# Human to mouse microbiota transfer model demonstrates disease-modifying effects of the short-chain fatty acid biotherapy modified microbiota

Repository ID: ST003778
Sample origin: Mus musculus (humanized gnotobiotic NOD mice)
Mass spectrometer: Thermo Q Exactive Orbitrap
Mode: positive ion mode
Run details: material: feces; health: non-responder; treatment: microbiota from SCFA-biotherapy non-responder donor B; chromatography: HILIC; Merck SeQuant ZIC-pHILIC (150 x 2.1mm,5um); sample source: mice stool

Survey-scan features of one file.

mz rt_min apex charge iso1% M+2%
214.1080 5.88 3.0e6 - - -
199.0607 5.88 2.8e6 - - -
240.0872 5.88 2.6e6 - - -
172.0973 5.88 2.5e6 - - -
224.0921 5.88 2.4e6 - - -
312.1433 5.88 2.2e6 - - -
269.1133 5.88 2.1e6 - - -
394.1491 5.88 2.1e6 - - -
270.1339 5.88 1.9e6 - - -
276.1448 5.88 1.5e6 - - -
283.1658 5.88 1.5e6 - - -
368.1339 5.88 1.4e6 - - -
346.1491 5.88 1.4e6 - - -
248.1496 5.88 1.4e6 - - -
206.0820 5.88 1.3e6 - - -
229.1809 5.88 1.2e6 - - -
310.1643 5.88 1.2e6 - - -
358.1496 5.88 1.2e6 - - -
128.0708 5.88 1.1e6 - - -
325.0920 5.90 6.0e6 - - -
255.0859 5.90 5.3e6 - - -
270.0977 5.90 5.1e6 - - -
268.1179 5.90 3.7e6 - - -
254.1503 5.90 2.4e6 - - -
282.0970 5.90 2.1e6 - - -
372.1650 5.90 1.5e6 - - -
217.0637 5.90 1.5e6 - - -
338.1604 5.90 1.5e6 - - -
379.1024 5.90 1.4e6 - - -
424.1607 5.90 1.4e6 - - -
176.0922 5.90 1.3e6 - - -
400.1600 5.90 1.2e6 - - -
262.1074 5.90 1.2e6 - - -
326.1587 5.91 3.8e6 - - -
354.1543 5.91 2.9e6 - - -
244.1185 5.91 2.8e6 - - -
238.1080 5.91 2.4e6 - - -
308.1125 5.91 2.4e6 - - -
216.1235 5.91 2.3e6 - - -
282.1331 5.91 2.3e6 - - -
237.1239 5.91 2.2e6 - - -
228.1235 5.91 2.1e6 - - -
396.1656 5.91 1.9e6 - - -
260.1133 5.91 1.8e6 - - -
356.1340 5.91 1.7e6 - - -
365.1430 5.91 1.6e6 - - -
241.1185 5.91 1.6e6 - - -
263.1029 5.91 1.6e6 - - -
264.1234 5.91 1.5e6 - - -
246.0977 5.91 1.5e6 - - -
201.0763 5.91 1.5e6 - - -
414.1393 5.91 1.4e6 - - -
333.1440 5.91 1.3e6 - - -
258.0973 5.91 1.3e6 - - -
256.1297 5.91 1.2e6 - - -
144.0658 5.91 1.1e6 - - -
252.1232 5.93 2.3e6 - - -
192.0693 5.93 2.0e6 - - -
284.1256 5.93 1.3e6 - - -
181.0501 5.93 1.3e6 - - -
422.1819 5.93 1.3e6 - - -
397.1687 5.93 1.1e6 - - -
310.1286 5.94 4.4e6 - - -
258.1341 5.94 3.8e6 - - -
171.1132 5.94 3.3e6 - - -
267.1344 5.94 3.2e6 - - -
284.1121 5.94 2.8e6 - - -
232.1185 5.94 2.5e6 - - -
271.0577 5.94 2.3e6 - - -
271.1123 5.94 2.3e6 - - -
356.1708 5.94 1.9e6 - - -
266.1243 5.94 1.9e6 - - -
408.1659 5.94 1.9e6 - - -
295.1293 5.94 1.6e6 - - -
186.1131 5.94 1.5e6 - - -
283.1281 5.94 1.4e6 - - -
342.1190 5.94 1.4e6 - - -
213.0765 5.94 1.3e6 - - -
441.1887 5.94 1.3e6 - - -
192.0872 5.94 1.2e6 - - -
340.1386 5.96 3.4e6 - - -
100.0787 5.96 2.1e6 - - -
194.0820 5.96 1.8e6 - - -
234.0769 5.96 1.4e6 - - -
251.1030 5.96 1.3e6 - - -
287.1611 5.97 1.3e6 - - -
211.0605 5.97 1.3e6 - - -
174.0766 5.99 3.3e6 - - -
236.0925 5.99 3.0e6 - - -
219.0870 5.99 2.5e6 - - -
271.1059 5.99 2.0e6 - - -
253.1185 5.99 1.4e6 - - -
225.1236 6.00 4.9e6 - - -
200.0924 6.00 4.3e6 - - -
314.1229 6.00 3.1e6 - - -
281.0918 6.00 2.9e6 - - -
300.1437 6.00 2.3e6 - - -
286.1417 6.00 2.2e6 - - -
248.1139 6.00 2.1e6 - - -
616.1877 6.00 1.9e6 - - -
304.1185 6.00 1.9e6 - - -
302.1232 6.00 1.5e6 - - -
334.0903 6.00 1.4e6 - - -
211.1081 6.00 1.4e6 - - -
198.0767 6.00 1.4e6 - - -
104.0707 6.00 1.2e6 - - -
296.1130 6.02 3.6e6 - - -
170.0816 6.02 2.2e6 - - -
473.2141 6.02 2.1e6 - - -
174.1129 6.02 2.1e6 - - -
255.1337 6.02 2.1e6 - - -
334.1652 6.02 1.8e6 - - -
202.1079 6.02 1.8e6 - - -
428.1556 6.02 1.3e6 - - -
271.1907 6.02 1.1e6 - - -
294.0971 6.03 3.6e6 1 29 -
235.0605 6.03 3.0e6 - - -
224.1034 6.03 3.0e6 - - -
288.1424 6.03 2.1e6 - - -
328.1384 6.03 2.0e6 - - -
165.0549 6.03 1.9e6 - - -
327.1075 6.03 1.8e6 - - -
304.1391 6.05 1.7e6 - - -
190.0504 6.05 1.6e6 - - -
196.0611 6.05 1.6e6 - - -
360.1654 6.05 1.6e6 - - -
374.1445 6.05 1.3e6 - - -
260.1610 6.05 1.2e6 - - -
166.0867 6.06 1.2e6 - - -
262.1654 6.08 1.6e6 - - -
229.1185 6.08 1.1e6 - - -
274.1289 6.11 1.9e6 - - -
100.0646 6.11 1.7e6 - - -
310.1471 6.11 1.6e6 - - -
286.1282 6.11 1.5e6 - - -
100.0693 6.11 1.4e6 - - -
183.0657 6.11 1.3e6 - - -
217.1185 6.11 1.3e6 - - -
338.1396 6.11 1.2e6 - - -
192.1388 6.11 1.1e6 - - -
246.1343 6.12 2.6e6 - - -
151.0968 6.12 1.8e6 - - -
233.1500 6.14 4.4e6 - - -
283.1414 6.14 3.9e6 - - -
186.0766 6.14 2.9e6 - - -
169.0976 6.15 1.9e6 - - -
218.1028 6.15 1.9e6 - - -
140.0709 6.15 1.8e6 - - -
225.0764 6.17 3.4e6 - - -
158.0816 6.17 2.9e6 - - -
236.1123 6.17 1.7e6 - - -
271.0420 6.17 1.4e6 - - -
230.1028 6.22 4.4e6 - - -
303.1339 6.22 1.7e6 - - -
207.0657 6.22 1.4e6 - - -
257.0716 6.23 2.1e6 - - -
285.1566 6.23 1.2e6 - - -
290.1251 6.25 1.2e6 - - -
124.0589 6.26 4.3e6 - - -
155.0818 6.26 2.6e6 - - -
188.0923 6.26 2.0e6 - - -
168.1135 6.26 1.8e6 - - -
351.1679 6.26 1.7e6 1 34 -
141.1138 6.26 1.6e6 - - -
100.0846 6.28 1.6e6 - - -
370.1496 6.29 3.5e6 - - -
278.1245 6.29 1.2e6 - - -
156.0659 6.31 2.0e6 - - -
235.1194 6.32 6.0e6 1 11 -
309.0376 6.32 4.0e6 - - -
276.1084 6.32 2.4e6 - - -
180.0660 6.32 1.6e6 - - -
227.1029 6.34 3.9e6 - - -
127.0504 6.35 1.1e6 - - -
250.1917 6.37 1.5e6 - - -
100.0871 6.38 1.8e6 - - -
254.0746 6.38 1.4e6 - - -
100.0825 6.40 1.6e6 - - -
271.1300 6.41 2.2e6 - - -
161.1006 6.55 5.1e6 1 14 -
154.0978 6.57 1.8e6 - - -
226.1191 6.58 2.1e6 - - -
100.0826 6.58 1.5e6 - - -
100.0867 6.58 1.4e6 - - -
295.0809 6.60 1.6e6 - - -
195.1232 6.61 1.3e6 - - -
100.0690 6.63 1.5e6 - - -
130.1593 6.76 1.1e6 - - -
134.0814 6.79 2.4e6 - - -
199.1083 6.83 1.8e6 - - -
100.0820 6.84 1.3e6 - - -
100.0862 7.04 1.4e6 - - -
100.0787 7.05 1.9e6 - - -
218.0929 7.07 1.3e6 - - -
212.1040 7.18 1.5e6 - - -
124.0396 7.35 2.3e6 - - -
276.1962 7.39 1.9e6 - - -
410.3272 7.44 2.3e6 1 32 -
146.9808 7.45 1.5e6 - - -
144.9826 7.48 3.3e6 - - -
651.3611 7.53 2.9e6 1 47 -
524.3718 7.53 1.5e6 - - -
586.3428 7.53 1.2e6 - - -
231.1709 7.54 5.8e6 1 13 -
593.3340 7.54 4.2e6 1 42 -
274.1077 7.54 1.8e6 - - -
501.2463 7.54 1.6e6 - - -
568.3408 7.54 1.5e6 - - -
332.2190 7.54 1.2e6 - - -
225.0766 7.56 2.3e6 - - -
235.0608 7.56 2.3e6 - - -
325.0925 7.56 2.1e6 - - -
623.2819 7.56 2.0e6 1 39 -
245.1865 7.56 1.8e6 - - -
149.0748 7.56 1.5e6 - - -
309.2068 7.56 1.4e6 - - -
428.2655 7.56 1.2e6 - - -
622.3146 7.56 1.1e6 - - -
591.3191 7.57 6.1e6 - - -
273.0857 7.57 4.4e6 - - -
630.2986 7.57 3.1e6 1 51 -
362.2543 7.57 2.9e6 - - -
405.2174 7.57 2.4e6 - - -
389.1711 7.57 2.0e6 - - -
453.8459 7.57 1.8e6 - - -
522.3564 7.57 1.5e6 - - -
512.2043 7.57 1.5e6 - - -
621.3143 7.57 1.2e6 - - -
387.2495 7.59 5.8e6 1 27 -
351.1555 7.59 3.7e6 - - -
281.0925 7.59 3.6e6 - - -
438.2983 7.59 1.2e6 - - -
338.1603 7.60 2.7e6 - - -
701.4945 7.60 2.3e6 - - -
428.1558 7.60 1.5e6 - - -
520.3408 7.60 1.4e6 - - -
348.1447 7.60 1.3e6 - - -
370.1495 7.62 5.2e6 - - -
496.3407 7.62 4.2e6 1 33 -
250.1921 7.62 3.2e6 - - -
336.1442 7.62 2.8e6 - - -
395.0978 7.62 2.8e6 - - -
278.1022 7.62 2.8e6 - - -
337.1402 7.62 2.2e6 - - -
277.1185 7.62 1.9e6 - - -
396.1292 7.62 1.9e6 - - -
273.1229 7.62 1.8e6 - - -
438.1762 7.62 1.7e6 - - -
482.3616 7.62 1.7e6 - - -
332.1138 7.62 1.2e6 - - -
310.1290 7.63 6.2e6 - - -
450.1767 7.63 5.9e6 1 39 -
473.2144 7.63 5.6e6 - - -
243.0871 7.63 5.0e6 - - -
354.1548 7.63 4.8e6 - - -
384.1638 7.63 3.6e6 - - -
287.1393 7.63 3.0e6 - - -
280.1177 7.63 3.0e6 - - -
368.1701 7.63 2.9e6 - - -
372.1655 7.63 2.8e6 - - -
334.1291 7.63 2.6e6 - - -
350.1239 7.63 2.5e6 - - -
306.1340 7.63 2.4e6 - - -
330.1539 7.63 2.3e6 - - -
424.1605 7.63 2.1e6 - - -
318.1341 7.63 1.9e6 - - -
327.1076 7.63 1.9e6 - - -
395.1823 7.63 1.6e6 - - -
406.1503 7.63 1.5e6 - - -
300.1930 7.63 1.5e6 - - -
380.1721 7.63 1.5e6 - - -
374.1812 7.63 1.4e6 - - -
154.0871 7.63 1.4e6 - - -
330.1171 7.63 1.4e6 - - -
291.1331 7.63 1.3e6 - - -
345.1454 7.63 1.3e6 - - -
447.1788 7.63 1.2e6 - - -
360.1080 7.63 1.2e6 - - -
377.1352 7.63 1.2e6 - - -
260.1286 7.65 6.2e6 - - -
266.1244 7.65 6.1e6 - - -
426.2623 7.65 5.7e6 - - -
206.1183 7.65 5.3e6 - - -
296.1491 7.65 5.0e6 - - -
263.1393 7.65 5.0e6 - - -
337.1761 7.65 4.4e6 - - -
239.1396 7.65 4.4e6 - - -
326.2696 7.65 4.2e6 - - -
302.3059 7.65 4.0e6 - - -
323.1601 7.65 3.9e6 - - -
379.1504 7.65 3.8e6 - - -
268.1304 7.65 3.7e6 - - -
196.1342 7.65 3.7e6 - - -
279.1354 7.65 3.7e6 - - -
336.2531 7.65 3.5e6 - - -
364.1390 7.65 3.5e6 1 40 -
308.1123 7.65 3.5e6 - - -
224.1287 7.65 3.4e6 - - -
541.2666 7.65 3.4e6 - - -
237.0872 7.65 3.2e6 - - -
396.1656 7.65 3.2e6 - - -
414.3218 7.65 3.2e6 - - -
374.2454 7.65 3.2e6 - - -
356.1710 7.65 3.2e6 - - -
220.0977 7.65 3.1e6 - - -
452.3123 7.65 3.0e6 - - -
368.1325 7.65 3.0e6 - - -
363.1557 7.65 2.9e6 1 39 -
322.1279 7.65 2.7e6 - - -
402.2856 7.65 2.7e6 - - -
302.2091 7.65 2.7e6 - - -
325.1761 7.65 2.6e6 - - -
296.1342 7.65 2.5e6 - - -
355.1866 7.65 2.5e6 - - -
468.1869 7.65 2.5e6 - - -
381.1662 7.65 2.4e6 - - -
361.1398 7.65 2.4e6 - - -
378.1189 7.65 2.4e6 - - -
456.3322 7.65 2.3e6 - - -
302.1603 7.65 2.2e6 - - -
379.1027 7.65 2.1e6 - - -
276.1232 7.65 2.1e6 - - -
314.1598 7.65 2.1e6 - - -
301.1191 7.65 2.1e6 - - -
421.1630 7.65 2.1e6 - - -
479.2121 7.65 2.0e6 - - -
169.0976 7.65 1.9e6 - - -
290.1392 7.65 1.9e6 - - -
212.1287 7.65 1.9e6 - - -
405.1668 7.65 1.9e6 - - -
219.0870 7.65 1.9e6 - - -
349.1753 7.65 1.9e6 - - -
307.1663 7.65 1.8e6 - - -
410.1450 7.65 1.8e6 - - -
140.0710 7.65 1.7e6 - - -
394.1505 7.65 1.7e6 - - -
302.1037 7.65 1.7e6 - - -
466.1725 7.65 1.7e6 - - -
431.1817 7.65 1.6e6 - - -
398.1810 7.65 1.6e6 - - -
437.1933 7.65 1.6e6 - - -
393.1679 7.65 1.6e6 - - -
434.2578 7.65 1.6e6 - - -
124.0760 7.65 1.5e6 - - -
251.1395 7.65 1.5e6 - - -
305.1503 7.65 1.4e6 - - -
436.1604 7.65 1.4e6 - - -
254.1507 7.65 1.3e6 - - -
257.1019 7.65 1.3e6 - - -
234.1524 7.65 1.3e6 - - -
480.1872 7.65 1.3e6 - - -
298.1448 7.65 1.3e6 - - -
410.1816 7.65 1.2e6 - - -
464.2014 7.65 1.2e6 - - -
422.1446 7.65 1.2e6 - - -
184.1088 7.66 5.3e6 - - -
295.1654 7.66 5.2e6 - - -
254.1392 7.66 4.5e6 - - -
344.1838 7.66 4.3e6 - - -
127.0505 7.66 4.3e6 - - -
282.1330 7.66 4.2e6 - - -
210.1132 7.66 3.8e6 - - -
416.3379 7.66 3.8e6 - - -
287.1973 7.66 3.7e6 - - -
359.2299 7.66 3.7e6 - - -
217.1553 7.66 3.7e6 - - -
430.3165 7.66 3.6e6 - - -
366.1296 7.66 3.3e6 - - -
323.1238 7.66 3.1e6 - - -
335.1607 7.66 2.9e6 - - -
460.2910 7.66 2.9e6 - - -
264.1236 7.66 2.8e6 - - -
200.1401 7.66 2.7e6 - - -
366.1551 7.66 2.7e6 - - -
388.1603 7.66 2.6e6 - - -
426.1988 7.66 2.5e6 - - -
278.1393 7.66 2.5e6 - - -
592.3222 7.66 2.4e6 - - -
208.0976 7.66 2.4e6 - - -
444.2136 7.66 2.4e6 - - -
466.2918 7.66 2.4e6 - - -
307.1290 7.66 2.4e6 - - -
428.3018 7.66 2.3e6 - - -
542.2724 7.66 2.3e6 - - -
288.1926 7.66 2.3e6 - - -
298.0969 7.66 2.2e6 - - -
408.1660 7.66 2.2e6 - - -
209.0927 7.66 2.2e6 - - -
283.1288 7.66 2.1e6 - - -
330.2645 7.66 2.1e6 - - -
334.2386 7.66 2.0e6 - - -
257.1503 7.66 2.0e6 - - -
392.2125 7.66 2.0e6 - - -
293.1500 7.66 2.0e6 - - -
316.2854 7.66 1.9e6 - - -
318.3009 7.66 1.9e6 - - -
310.1654 7.66 1.9e6 - - -
258.1459 7.66 1.8e6 - - -
308.2590 7.66 1.8e6 - - -
198.1132 7.66 1.8e6 - - -
